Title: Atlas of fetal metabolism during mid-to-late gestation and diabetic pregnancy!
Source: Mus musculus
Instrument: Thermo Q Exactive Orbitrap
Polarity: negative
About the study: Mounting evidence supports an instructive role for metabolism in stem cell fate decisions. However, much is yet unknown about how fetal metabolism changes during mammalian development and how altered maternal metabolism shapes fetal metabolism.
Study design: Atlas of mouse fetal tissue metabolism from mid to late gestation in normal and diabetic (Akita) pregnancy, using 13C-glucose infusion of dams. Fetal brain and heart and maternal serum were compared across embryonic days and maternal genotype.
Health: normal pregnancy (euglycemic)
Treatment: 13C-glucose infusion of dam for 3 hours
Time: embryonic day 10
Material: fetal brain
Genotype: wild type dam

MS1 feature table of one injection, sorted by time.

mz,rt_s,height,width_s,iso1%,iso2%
307.151,608,5.7e4,31,-,-
289.067,608,5.5e4,17,-,-
356.897,608,1.6e4,31,-,-
154.013,608,1.4e4,20,-,-
236.173,608,1.3e4,385,-,-
209.029,612,2.6e5,27,7,-
236.023,612,1.2e5,17,-,-
535.083,612,1.1e5,21,44,-
744.083,612,8.5e4,21,27,-
182.955,612,7.0e4,161,-,-
371.537,612,4.7e4,21,34,-
390.980,612,1.9e4,28,-,-
278.920,612,1.6e4,34,-,-
405.127,612,1.2e4,17,-,-
312.007,612,9.9e3,13,-,-
633.126,615,2.5e5,17,24,9
731.102,615,1.4e5,20,28,11
156.004,615,1.0e5,20,-,-
165.039,615,9.2e4,31,-,-
829.078,615,5.2e4,17,-,-
807.097,615,4.9e4,17,-,-
340.930,615,4.8e4,20,-,-
306.066,615,4.8e4,17,-,-
254.981,615,4.6e4,24,-,-
667.063,615,4.1e4,17,46,60
313.003,615,4.0e4,34,-,-
753.083,615,3.8e4,17,-,-
649.094,615,3.3e4,20,-,-
112.014,615,3.0e4,20,-,-
655.109,615,3.0e4,20,-,-
353.004,615,2.6e4,14,-,-
96.944,615,2.4e4,34,-,-
747.068,615,2.3e4,17,-,-
88.976,615,2.3e4,14,-,-
374.951,615,1.9e4,17,-,-
356.386,615,1.4e4,14,-,-
250.144,615,1.1e4,24,-,-
262.953,619,1.9e5,20,-,-
588.073,619,7.6e4,20,35,-
275.088,619,2.6e4,14,-,-
851.058,619,2.4e4,14,-,-
263.952,619,1.9e4,14,-,-
198.014,619,1.3e4,17,-,-
77.013,619,1.1e4,128,-,-
769.050,619,1.0e4,14,-,-
288.949,622,2.6e5,20,-,-
228.920,622,1.5e5,24,-,-
200.964,622,1.2e5,14,-,-
209.975,622,7.0e4,20,-,-
270.939,622,6.4e4,17,-,-
287.953,622,6.3e4,20,-,-
208.946,622,5.9e4,17,-,-
366.926,622,5.6e4,20,-,-
110.969,622,5.6e4,14,-,-
89.009,622,5.3e4,14,-,-
610.111,622,5.0e4,17,-,-
88.996,622,4.9e4,20,-,-
201.040,622,3.8e4,17,-,-
88.964,622,3.6e4,17,-,-
88.989,622,3.2e4,14,-,-
289.948,622,2.7e4,14,-,-
244.952,622,2.6e4,14,-,-
246.931,622,2.0e4,14,-,-
290.946,622,1.8e4,14,-,-
181.025,622,1.5e4,24,-,-
365.930,622,1.5e4,14,-,-
169.984,625,1.6e5,17,-,-
261.072,625,1.1e5,17,-,-
246.061,625,5.1e4,17,-,-
204.998,625,3.8e4,24,-,-
198.003,625,1.6e4,34,-,-
203.055,625,1.6e4,28,-,-
180.980,625,1.4e4,17,-,-
267.952,629,1.5e5,17,-,-
247.056,629,9.0e4,17,-,-
314.895,629,8.3e4,24,-,-
208.937,629,7.2e4,17,-,-
96.948,629,5.6e4,20,-,-
344.028,629,4.8e4,13,-,-
176.926,629,4.6e4,10,-,-
266.949,629,3.6e4,13,-,-
336.877,629,3.1e4,34,-,-
99.007,629,2.9e4,24,-,-
170.992,629,2.4e4,14,-,-
404.042,629,2.3e4,20,-,-
183.102,629,1.1e4,374,-,-
374.862,629,1.1e4,17,-,-
269.248,629,1.1e4,21,-,-
118.941,632,2.4e5,24,-,-
216.918,632,1.9e5,24,-,-
196.931,632,1.8e5,17,-,-
195.926,632,1.5e5,17,-,-
254.903,632,1.5e5,24,-,-
252.914,632,1.2e5,24,-,-
308.047,632,8.2e4,24,-,-
232.883,632,7.6e4,17,-,-
314.876,632,6.6e4,17,-,-
97.958,632,6.2e4,17,-,-
176.916,632,5.9e4,13,-,-
218.904,632,5.5e4,17,-,-
